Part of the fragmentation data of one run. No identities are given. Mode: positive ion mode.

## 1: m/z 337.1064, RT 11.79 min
337.106:100
335.227:11
335.109:4
291.061:9
274.142:10
233.230:5
184.980:11
184.899:11
135.003:8
100.111:8

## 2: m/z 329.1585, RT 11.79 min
329.157:100
327.214:14
327.167:31
306.874:9
303.934:11
295.222:15
290.847:16
286.910:22
286.311:9
285.906:11
283.157:19
281.166:11
280.910:22
264.889:11
263.915:31
263.893:33
263.856:9
263.821:12
260.889:9
240.878:9
236.897:9
235.900:12
194.865:14
189.017:9
181.978:9
180.138:12
152.061:11
88.062:11

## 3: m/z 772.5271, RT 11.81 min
772.522:100
770.675:19
770.603:7
770.502:21
769.683:12
769.499:30
768.492:28
730.482:6
730.445:6
729.484:24
649.511:5
635.541:29
633.527:8
631.512:6
592.572:5
390.291:9
386.276:6
385.274:22
372.270:5
354.993:5
248.012:5
226.021:8
195.004:16
184.074:64
167.979:14
164.011:29
145.997:5
97.103:8

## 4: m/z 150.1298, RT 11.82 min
150.128:100
135.104:11
91.056:9
82.947:9

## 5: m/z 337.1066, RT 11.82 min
337.105:100
335.233:7
335.095:5
321.339:7
305.256:6
300.812:5
279.123:7
261.188:6
258.971:6
180.999:8
135.001:16
93.077:6
81.068:15
80.948:8

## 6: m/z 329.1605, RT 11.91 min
329.160:100
295.220:8
283.153:5
282.823:7
282.798:13
281.909:6
275.202:8
265.873:7
263.887:25
253.901:6
251.267:6
245.851:9
245.079:7
244.874:6
240.880:10
235.907:8
230.893:6
230.081:6
218.876:6
217.876:6
175.038:5
169.132:9
162.908:16
139.039:10
135.004:13
125.033:9
90.974:7
89.061:7

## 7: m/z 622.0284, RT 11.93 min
622.030:100
620.365:18
619.367:48
618.407:3
607.394:10
573.354:4
552.335:4
551.318:3
542.717:3
540.866:4
540.030:4
539.994:4
537.994:4
532.306:3
515.317:9
495.251:4
475.995:3
427.254:5
393.968:6
325.207:4
269.938:4
265.186:4
206.979:3
203.131:4
203.108:3
200.107:6
186.969:3
117.093:5

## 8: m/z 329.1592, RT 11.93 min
329.158:100
327.383:7
327.175:14
327.088:9
304.924:6
301.967:7
286.905:4
284.812:4
281.896:11
273.967:3
263.896:9
262.986:3
262.895:15
244.890:6
240.876:15
235.899:6
230.897:4
218.883:5
214.884:7
203.109:5
159.107:4
158.995:5
158.962:3
105.067:6
95.015:7
90.979:9

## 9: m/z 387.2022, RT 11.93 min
387.205:100
385.336:4
385.259:53
385.139:6
383.987:6
361.811:4
345.087:3
342.176:4
341.194:7
339.330:4
329.072:5
324.752:4
297.149:4
282.176:3
264.087:6
252.879:4
243.026:4
190.921:3
180.914:3
180.874:3
162.998:4
137.060:5

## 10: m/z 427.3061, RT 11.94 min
427.309:100
425.459:7
425.339:7
425.289:8
425.186:7
424.993:9
424.456:4
395.054:4
386.726:7
358.133:7
331.195:7
315.169:8
315.123:7
304.976:7
258.873:6
242.232:9
222.090:9
179.181:7
171.043:5
90.977:7
80.945:11

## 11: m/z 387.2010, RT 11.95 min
387.202:100
385.301:30
385.260:56
385.229:12
385.013:5
364.774:8
349.009:7
347.290:3
347.144:3
344.811:6
342.187:7
341.185:4
318.024:6
302.783:7
281.096:5
276.207:5
271.114:8
266.282:5
253.209:4
242.985:7
237.139:5
220.864:7
199.099:9
198.046:7
191.073:5
136.003:11
135.037:5

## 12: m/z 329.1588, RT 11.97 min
329.157:100
327.215:7
327.070:6
297.114:8
286.314:8
285.875:6
282.897:13
281.868:8
279.918:7
272.976:7
271.962:8
264.858:6
263.892:11
254.910:8
251.914:10
244.124:11
240.883:8
240.274:10
232.870:9
205.887:7
194.864:6
191.029:8
169.099:8
163.000:10
162.910:15
115.964:13
109.103:7
77.007:8

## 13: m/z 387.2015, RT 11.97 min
387.203:100
385.678:4
385.349:6
385.302:16
385.258:36
385.225:12
385.147:4
384.854:4
384.695:4
384.150:4
383.999:7
367.839:8
351.841:5
349.266:6
347.812:6
343.684:9
341.191:29
339.354:6
338.854:8
283.143:5
258.818:7
205.047:4
193.889:7
190.908:8
134.019:7
115.965:7

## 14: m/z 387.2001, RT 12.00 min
387.203:100
385.294:25
385.257:34
385.211:16
385.182:10
384.893:11
384.303:10
370.276:6
353.182:6
351.170:6
347.895:7
343.204:9
341.960:5
341.211:9
333.216:6
283.166:6
262.022:7
248.866:6
231.994:5
228.091:7
217.046:8
216.920:6
180.085:9
169.021:8
160.032:8
158.026:8
152.921:12
111.114:7

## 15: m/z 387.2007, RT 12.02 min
387.197:100
385.371:13
385.342:6
385.290:41
385.265:43
385.202:7
351.823:8
342.753:4
341.190:17
322.967:8
321.298:5
304.981:6
282.891:6
282.834:13
270.970:8
242.850:4
222.982:8
220.866:6
212.932:6
212.056:4
195.124:7
190.904:7
184.890:9
163.907:5
145.908:11
107.088:10
104.991:9
87.047:8

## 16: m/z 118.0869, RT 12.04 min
118.088:100
117.980:9
117.960:9
117.863:2
117.103:7
116.974:16

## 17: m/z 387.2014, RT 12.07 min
387.202:100
385.391:2
385.290:17
385.256:27
385.192:3
351.223:3
348.833:3
341.767:3
341.194:19
296.902:4
295.187:3
284.806:4
283.053:4
265.248:4
261.050:3
252.893:5
247.807:2
216.910:3
200.054:3
175.961:3
147.055:5
80.946:4

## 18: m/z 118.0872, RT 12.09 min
118.124:6
118.088:100
117.972:8
117.950:4
117.067:17
116.972:10

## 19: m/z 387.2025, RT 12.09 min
387.202:100
385.260:18
385.222:10
379.991:6
379.945:4
361.903:4
347.112:5
345.661:4
342.770:2
341.209:10
339.341:6
329.182:6
302.879:6
284.951:6
283.141:6
270.963:6
261.257:6
251.123:6
228.032:4
220.027:4
216.920:4
204.915:5
194.029:5
168.078:6
135.005:4
80.948:7

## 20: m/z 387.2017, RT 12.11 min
387.203:100
385.255:49
385.218:5
361.819:5
361.218:4
348.989:7
342.848:3
341.200:8
340.345:3
339.347:15
338.336:3
332.187:6
308.114:6
299.072:4
287.103:4
283.155:4
270.975:5
269.159:8
259.967:5
251.894:5
220.958:3
184.892:4
183.031:6
176.030:9
161.128:5

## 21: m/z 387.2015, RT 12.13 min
387.203:100
385.324:5
385.258:59
382.744:4
382.652:4
375.329:6
371.301:4
363.017:6
342.768:5
341.203:8
328.822:5
287.868:3
285.161:6
283.143:4
241.196:3
209.083:5
205.202:6
196.935:6
191.014:7
184.892:5
162.997:5
156.136:6
122.101:8

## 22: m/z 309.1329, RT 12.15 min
309.130:100
289.215:7
281.102:7
275.100:6
272.098:8
270.290:15
269.009:7
190.091:7
140.903:7
138.905:9
135.002:6
80.950:10

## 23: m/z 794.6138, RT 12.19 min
794.613:100
792.555:2
792.029:2
791.540:2
790.629:1
781.639:2
780.632:11
769.026:1
637.595:1
636.599:1
619.587:3
618.577:7
614.556:1
605.535:1
603.586:1
600.568:4
588.566:1
531.306:1
484.323:3
288.932:1
282.280:2
265.279:1
264.272:17
252.269:5
185.079:1
184.074:2
167.981:2
87.043:1

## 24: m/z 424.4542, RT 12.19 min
424.453:100
422.305:2
422.232:1
422.113:1
407.978:2
402.985:1
385.742:1
383.808:1
383.136:1
360.864:1
340.959:2
340.317:1
256.280:2
248.088:2
228.236:3
211.059:3
209.084:1
208.913:2
208.076:2
200.204:6
178.003:1
172.170:3
160.974:2
158.150:1
143.059:2
135.003:1
130.109:1
83.086:1

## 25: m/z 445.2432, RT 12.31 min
445.242:100
443.336:16
443.292:9
442.794:4
442.401:6
441.894:5
428.794:4
428.289:5
427.792:11
412.267:4
402.724:3
402.181:4
400.238:6
399.236:21
398.193:4
370.121:4
359.023:4
353.220:5
285.823:5
281.841:5
280.911:6
276.880:4
265.167:5
241.160:6
216.924:5
191.014:4
135.000:3
107.969:4

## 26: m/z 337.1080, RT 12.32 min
337.106:100
335.219:14
335.143:7
330.854:3
301.345:8
293.904:5
292.074:4
278.177:6
263.201:3
196.862:7
187.002:7
166.931:7
135.002:18
133.086:6
131.038:7
115.954:6
103.137:6
83.020:4

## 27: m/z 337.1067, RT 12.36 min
337.107:100
335.321:7
335.255:5
335.191:8
319.093:6
314.288:10
313.217:9
301.267:9
295.105:6
276.982:5
250.920:6
201.126:7
167.928:7
135.004:14
125.023:7

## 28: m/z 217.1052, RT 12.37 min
217.106:100
192.968:5
133.936:15
108.987:7
90.977:7
80.948:13

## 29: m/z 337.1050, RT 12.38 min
337.109:100
335.233:15
335.130:9
314.908:12
300.805:7
296.340:7
290.250:4
289.121:5
270.990:19
270.957:8
265.175:7
262.248:6
221.141:7
218.853:6
213.988:7
121.028:10
120.991:8
105.006:10
100.918:8
100.073:11

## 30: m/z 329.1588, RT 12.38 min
329.160:100
327.241:10
303.930:7
295.228:9
286.916:21
285.909:8
285.818:7
284.814:11
281.905:24
263.892:38
262.141:8
260.915:13
245.066:5
242.285:14
238.884:11
235.908:9
225.121:27
217.890:15
208.129:10
203.029:10
198.096:14
162.906:9
161.044:8
135.004:8
119.973:10
118.967:8
85.100:10
80.946:14

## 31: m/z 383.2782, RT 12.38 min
383.277:100
381.250:13
365.305:8
338.334:5
326.825:11
283.053:8
265.896:10
217.060:7
199.203:14
182.114:6
134.997:9
132.988:6

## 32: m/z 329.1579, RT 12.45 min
329.155:100
327.248:12
314.081:5
304.919:4
290.830:5
286.315:7
284.816:6
283.902:6
283.155:5
281.894:5
271.113:6
264.891:6
263.888:13
261.897:6
260.943:5
258.887:11
256.914:7
246.977:6
245.887:5
240.871:8
236.891:5
233.901:5
222.873:9
217.924:5
194.876:5
190.905:5
135.001:10
98.072:11

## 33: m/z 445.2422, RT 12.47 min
445.243:100
443.470:3
443.334:38
443.270:8
439.263:3
403.014:5
400.788:3
400.248:5
399.241:10
342.221:8
341.215:7
336.965:4
304.976:5
284.972:3
277.885:4
275.025:3
247.085:4
242.851:4
200.988:7
193.093:5
185.030:4
169.043:3
151.073:4
140.068:5
135.005:6
132.994:5
121.060:4
107.971:5

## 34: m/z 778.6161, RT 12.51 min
778.619:100
776.635:3
776.555:9
775.606:3
774.549:3
765.645:13
764.646:27
741.492:3
693.996:7
669.955:3
603.585:8
602.589:18
585.583:4
584.575:6
548.821:3
428.119:2
387.304:3
305.303:3
282.279:6
266.279:5
265.276:6
264.271:89
264.191:3
262.267:3
252.266:7
184.074:3
169.934:3
120.839:3

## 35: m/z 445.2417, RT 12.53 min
445.242:100
443.334:40
443.290:11
428.395:5
425.316:4
424.376:4
420.996:5
402.008:5
400.029:5
399.234:10
399.179:6
387.301:4
361.876:4
361.175:5
333.891:4
268.163:4
216.925:5
212.972:5
207.105:4
156.140:5
148.034:5
140.069:4
135.000:4
133.973:4
115.966:5
90.977:5
89.062:4
80.946:5

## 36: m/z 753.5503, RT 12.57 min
753.550:100
751.555:5
751.459:1
750.976:1
750.545:8
750.472:2
738.628:2
733.484:1
692.366:1
613.518:1
610.542:1
609.534:3
577.565:2
577.543:1
576.569:2
569.501:1
568.515:1
553.508:1
497.313:8
390.277:4
361.276:4
313.276:4
265.269:1
264.272:5
258.957:1
190.904:1
157.123:1
107.087:1

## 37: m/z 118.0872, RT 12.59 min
118.088:100
94.948:3

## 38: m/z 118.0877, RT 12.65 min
118.087:100
90.537:5

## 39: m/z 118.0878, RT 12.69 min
118.087:100
99.970:6
92.950:6
76.040:13

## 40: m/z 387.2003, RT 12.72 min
387.202:100
385.298:9
385.258:38
385.213:13
385.176:8
384.041:3
344.228:3
341.946:5
341.189:4
340.787:4
321.146:6
320.005:4
318.184:5
317.042:3
311.767:6
302.833:6
288.023:5
279.343:9
267.050:7
249.914:4
218.920:4
216.920:5
151.981:4
135.001:4
82.945:5

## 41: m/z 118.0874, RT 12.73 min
118.087:100
114.958:7

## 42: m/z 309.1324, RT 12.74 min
309.134:100
271.155:8
268.998:16
256.933:13
243.940:11
240.963:13
97.102:11
90.980:12
82.947:9
80.945:5

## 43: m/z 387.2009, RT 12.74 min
387.201:100
385.291:21
385.257:41
385.208:3
385.172:4
348.974:3
342.198:9
341.201:13
331.214:4
329.159:4
259.026:4
235.118:3
233.061:4
224.151:6
220.015:4
216.926:11
192.017:5
115.960:7
111.120:5

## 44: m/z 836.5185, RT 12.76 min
836.518:100
834.656:16
834.532:5
833.681:2
833.593:2
832.644:4
793.476:4
770.289:2
756.997:3
756.285:2
553.248:2
552.245:7
536.268:2
509.208:4
508.276:5
487.220:12
465.233:3
387.981:2
373.217:7
345.218:2
329.246:2
219.102:2
191.057:2
185.988:4
184.075:5
176.995:3
167.981:7
124.934:3

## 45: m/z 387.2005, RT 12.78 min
387.202:100
385.297:13
385.257:54
385.144:3
375.131:4
341.200:4
339.355:10
304.981:3
299.131:3
283.159:5
260.956:9
255.121:3
227.940:2
220.869:6
217.093:5
216.918:4
216.882:4
135.005:3
82.941:3

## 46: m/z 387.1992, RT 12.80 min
387.202:100
385.316:3
385.257:58
385.219:5
385.168:6
377.086:4
367.064:3
367.029:4
353.178:3
342.189:11
341.200:7
340.015:3
338.988:4
295.167:6
262.924:3
248.071:3
239.947:3
218.930:5
216.922:12
215.000:4
183.063:4
80.949:13

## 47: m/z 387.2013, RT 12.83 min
387.200:100
385.291:16
385.254:52
385.171:3
342.787:4
342.213:3
341.189:6
327.194:3
326.958:2
322.267:4
272.986:3
267.085:4
230.994:4
200.118:4
135.050:2
115.963:4

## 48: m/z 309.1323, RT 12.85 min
309.129:100
269.295:9
268.991:6
267.091:5
265.888:7
264.268:8
209.116:7
199.007:7
140.979:7
140.903:15
138.906:9
90.976:6
80.941:6

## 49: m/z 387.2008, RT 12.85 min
387.200:100
385.368:2
385.257:48
385.209:20
385.164:4
342.219:5
341.198:13
323.175:4
275.074:6
250.084:6
249.093:5
220.941:5
218.918:4
217.106:3
216.924:3
201.834:2
201.162:4
90.979:4

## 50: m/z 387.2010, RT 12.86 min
387.201:100
385.260:29
385.203:7
385.001:3
346.988:4
341.211:13
341.147:6
339.354:3
318.996:4
304.979:3
270.982:5
251.162:3
218.923:3
214.125:3
158.967:6
149.021:5

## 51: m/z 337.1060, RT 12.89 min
337.106:100
335.222:19
319.202:9
298.316:7
297.343:7
269.180:9
251.022:4
204.887:6
188.881:6
176.980:7
157.075:5
140.973:9

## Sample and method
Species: Mus musculus
Mass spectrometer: Bruker impact HD (Q-TOF)
Preparation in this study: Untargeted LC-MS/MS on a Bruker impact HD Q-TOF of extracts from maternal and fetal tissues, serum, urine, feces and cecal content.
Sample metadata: time: embryonic day 17.5; material: maternal brain
Data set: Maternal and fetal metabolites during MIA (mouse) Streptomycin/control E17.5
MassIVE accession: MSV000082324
